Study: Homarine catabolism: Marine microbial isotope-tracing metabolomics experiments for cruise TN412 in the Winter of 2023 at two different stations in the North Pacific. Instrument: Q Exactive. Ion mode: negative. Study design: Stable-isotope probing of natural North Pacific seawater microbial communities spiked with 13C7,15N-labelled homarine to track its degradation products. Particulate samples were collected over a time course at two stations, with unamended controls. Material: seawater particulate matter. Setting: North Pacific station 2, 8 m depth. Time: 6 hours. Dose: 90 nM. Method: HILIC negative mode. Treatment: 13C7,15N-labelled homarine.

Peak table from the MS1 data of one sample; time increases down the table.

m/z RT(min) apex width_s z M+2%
154.062 0.08 2.4e5 5 - -
99.008 0.08 1.4e5 4 - -
109.023 0.08 1.2e5 4 - -
87.019 0.09 4.8e5 3 - -
131.035 0.09 4.5e5 10 - -
100.039 0.09 4.0e5 4 - -
138.066 0.09 3.8e5 10 - -
224.906 0.09 2.6e5 4 - -
63.991 0.09 2.5e5 14 - -
117.018 0.09 2.2e5 12 - -
88.003 0.09 2.1e5 7 - -
161.975 0.13 4.9e5 4 - -
205.965 0.13 4.6e5 5 - -
760.753 0.13 4.6e5 8 - -
527.329 0.13 2.8e5 4 - -
813.735 0.13 2.4e5 9 - -
356.905 0.13 1.9e5 17 - -
655.289 0.13 1.9e5 10 2 -
84.990 0.13 1.4e5 7 - -
378.886 0.14 4.2e5 16 - -
719.096 0.14 3.4e5 3 - -
389.877 0.14 2.7e5 5 - -
758.753 0.14 2.2e5 8 - -
719.430 0.14 2.0e5 10 - -
716.788 0.14 1.4e5 12 - -
710.115 0.14 1.3e5 6 - -
123.945 0.14 7.1e4 4 - -
105.045 0.16 4.1e5 9 - -
110.035 0.16 4.1e5 5 - -
897.705 0.16 1.7e5 19 - -
115.003 0.16 1.5e5 20 - -
661.451 0.17 2.1e5 6 - -
90.009 0.17 1.8e5 7 - -
241.921 0.17 8.5e4 5 - -
767.748 0.19 2.1e5 6 - -
205.159 0.19 2.0e5 33 - -
866.716 0.19 1.8e5 13 - -
213.074 0.19 1.8e5 10 - -
684.110 0.19 1.7e5 20 - -
246.942 0.19 1.5e5 15 - -
568.833 0.19 1.3e5 14 - -
754.751 0.20 1.9e5 6 - -
315.402 0.20 1.6e5 17 - -
61.017 0.22 4.5e5 13 - -
296.908 0.22 3.4e5 33 - -
336.328 0.23 1.1e5 25 - -
101.988 0.23 1.1e5 15 - -
845.725 0.25 1.3e5 11 - -
111.019 0.25 1.3e5 6 - -
123.989 0.27 9.1e4 17 - -
207.953 0.28 6.6e4 10 - -
61.001 0.30 4.8e5 31 - -
283.265 0.30 4.3e5 416 - -
124.971 0.30 1.0e5 15 - -
123.943 0.30 7.0e4 13 - -
789.740 0.31 1.9e5 4 - -
82.974 0.33 6.2e4 12 - -
214.080 0.34 1.8e5 37 - -
89.013 0.36 1.0e5 7 - -
61.027 0.39 1.2e5 33 - -
117.091 0.39 9.4e4 69 - -
171.960 0.39 7.4e4 16 - -
61.004 0.39 7.2e4 26 - -
198.078 0.41 8.0e4 5 - -
332.884 0.41 6.3e4 7 - -
69.008 0.42 1.0e5 9 - -
780.760 0.42 9.3e4 7 - -
135.067 0.42 8.1e4 7 - -
284.268 0.45 1.0e5 52 - -
235.121 0.45 6.1e4 4 - -
185.976 0.47 1.5e5 36 - -
739.760 0.47 1.1e5 10 - -
663.805 0.47 9.5e4 10 - -
183.983 0.50 6.4e4 7 - -
123.985 0.51 5.5e4 17 - -
772.746 0.53 8.1e4 19 - -
101.988 0.53 7.5e4 23 - -
102.989 0.53 5.1e4 10 - -
138.019 0.55 6.4e4 27 - -
123.940 0.55 4.9e4 6 - -
315.402 0.56 9.9e4 8 - -
167.960 0.58 6.4e4 5 - -
117.019 0.58 5.4e4 10 - -
82.974 0.58 5.1e4 6 - -
154.086 0.59 8.6e4 33 - -
63.999 0.59 6.8e4 19 - -
683.775 0.62 8.0e4 8 - -
118.040 0.65 4.2e5 9 - -
150.066 0.65 3.6e5 8 - -
89.013 0.65 2.0e5 10 - -
189.078 0.65 1.7e5 8 - -
161.083 0.65 1.4e5 11 - -
135.055 0.65 1.2e5 7 - -
216.089 0.65 1.1e5 30 - -
84.019 0.65 9.7e4 23 - -
158.046 0.65 9.5e4 30 - -
156.056 0.65 8.9e4 9 - -
137.035 0.65 8.9e4 20 - -
148.062 0.65 7.1e4 22 - -
95.060 0.65 6.7e4 19 - -
